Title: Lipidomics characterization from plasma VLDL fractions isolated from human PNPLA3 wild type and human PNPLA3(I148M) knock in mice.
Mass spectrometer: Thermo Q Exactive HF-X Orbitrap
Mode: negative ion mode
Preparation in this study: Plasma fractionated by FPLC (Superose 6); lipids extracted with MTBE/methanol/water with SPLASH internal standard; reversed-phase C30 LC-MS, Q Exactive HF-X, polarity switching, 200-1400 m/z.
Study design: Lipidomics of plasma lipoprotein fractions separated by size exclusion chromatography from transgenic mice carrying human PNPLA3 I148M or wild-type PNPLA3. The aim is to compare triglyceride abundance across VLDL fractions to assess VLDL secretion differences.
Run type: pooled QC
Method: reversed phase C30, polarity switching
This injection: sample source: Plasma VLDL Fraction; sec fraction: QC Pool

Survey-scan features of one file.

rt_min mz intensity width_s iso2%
21.65 776.7955 3.0e4 80 -
21.65 232.9317 2.9e4 18 -
21.65 264.9887 2.6e4 15 -
21.65 232.9245 2.3e4 5 -
21.65 537.4344 2.1e4 3 -
21.65 539.4678 2.1e4 5 -
21.65 394.1751 2.0e4 4 -
21.65 761.7761 6.0e4 96 -
21.65 280.9454 2.4e4 4 -
21.65 569.4781 2.1e4 4 -
21.67 692.7012 5.4e4 76 -
21.67 206.9421 2.5e4 18 -
21.67 514.4556 2.1e4 38 -
21.68 752.7047 3.1e4 39 -
21.68 693.6582 2.5e4 9 -
21.68 302.5988 2.3e4 4 -
21.68 481.3324 2.0e4 5 -
21.69 732.6095 2.4e4 5 -
21.69 332.9220 2.6e4 22 -
21.69 283.2644 2.6e4 23 -
21.69 735.7242 2.3e4 5 -
21.70 695.6930 2.6e4 16 -
21.70 514.4374 2.3e4 11 -
21.70 454.9002 2.1e4 3 -
21.70 226.0073 2.1e4 6 -
21.71 275.9385 2.6e4 23 -
21.71 935.9388 2.5e4 4 -
21.72 240.9286 4.0e4 20 -
21.72 317.9514 3.4e4 18 -
21.72 314.9078 2.8e4 11 -
21.72 549.5256 2.5e4 40 -
21.72 362.9406 2.2e4 10 -
21.72 213.9909 2.2e4 5 -
21.73 253.9562 4.3e4 227 -
21.73 748.7641 3.1e4 126 -
21.73 378.1536 2.6e4 13 -
21.73 852.8474 2.4e4 19 -
21.73 332.9760 2.7e4 4 -
21.73 394.1751 2.6e4 20 -
21.73 657.4752 2.2e4 3 -
21.74 815.6996 5.1e4 69 -
21.76 229.0942 3.9e4 34 -
21.76 361.1637 3.8e4 40 -
21.76 679.6613 3.5e4 138 -
21.76 206.9941 2.7e4 8 -
21.76 348.0007 2.6e4 2 -
21.76 871.7611 2.2e4 13 -
21.76 671.5658 2.2e4 6 -
21.76 706.7170 5.8e4 60 -
21.76 237.0759 3.4e4 207 -
21.76 843.7304 3.0e4 85 -
21.76 442.8940 2.5e4 21 -
21.76 296.8905 2.2e4 6 -
21.77 595.5698 5.6e4 96 -
21.77 280.9752 3.6e4 82 -
21.77 267.0681 3.2e4 28 -
21.77 685.6631 2.7e4 11 -
21.77 441.4225 2.4e4 30 -
21.78 707.6923 3.1e4 41 -
21.78 816.7023 3.0e4 62 -
21.78 214.5332 2.7e4 3 -
21.78 859.8859 2.4e4 13 -
21.78 446.9060 2.3e4 29 -
21.78 369.1275 2.3e4 18 -
21.78 597.5283 2.2e4 8 -
21.78 525.5169 2.0e4 11 -
21.79 788.6710 3.9e4 53 -
21.79 580.4619 2.6e4 8 -
21.79 407.1876 2.4e4 30 -
21.79 349.8748 2.3e4 24 -
21.79 479.3719 2.0e4 5 -
21.80 549.4502 4.5e4 178 -
21.80 380.1596 3.6e4 240 -
21.80 240.8707 2.5e4 19 -
21.80 769.7565 2.5e4 6 -
21.80 723.7245 2.4e4 12 -
21.80 454.9002 2.1e4 4 -
21.80 226.0076 2.1e4 2 -
21.80 693.6574 3.0e4 21 -
21.80 497.4852 2.6e4 20 -
21.80 821.7975 2.3e4 6 -
21.81 673.5829 2.8e4 22 -
21.82 751.7005 4.5e4 84 -
21.82 308.9165 3.4e4 25 -
21.83 651.6312 4.2e4 53 -
21.83 779.7870 2.2e4 14 -
21.83 907.9066 2.9e4 21 -
21.83 309.9755 2.4e4 14 -
21.83 396.1465 2.3e4 8 -
21.83 214.5360 2.3e4 7 -
21.84 539.4863 3.2e4 31 -
21.84 804.8270 2.6e4 47 -
21.84 553.5217 2.6e4 14 -
21.84 539.5318 2.3e4 4 -
21.84 633.4602 2.1e4 7 -
21.85 734.7484 4.3e4 64 -
21.85 597.5478 3.1e4 10 -
21.85 370.3410 2.3e4 13 -
21.86 789.8075 4.7e4 124 -
21.86 271.0134 2.4e4 4 -
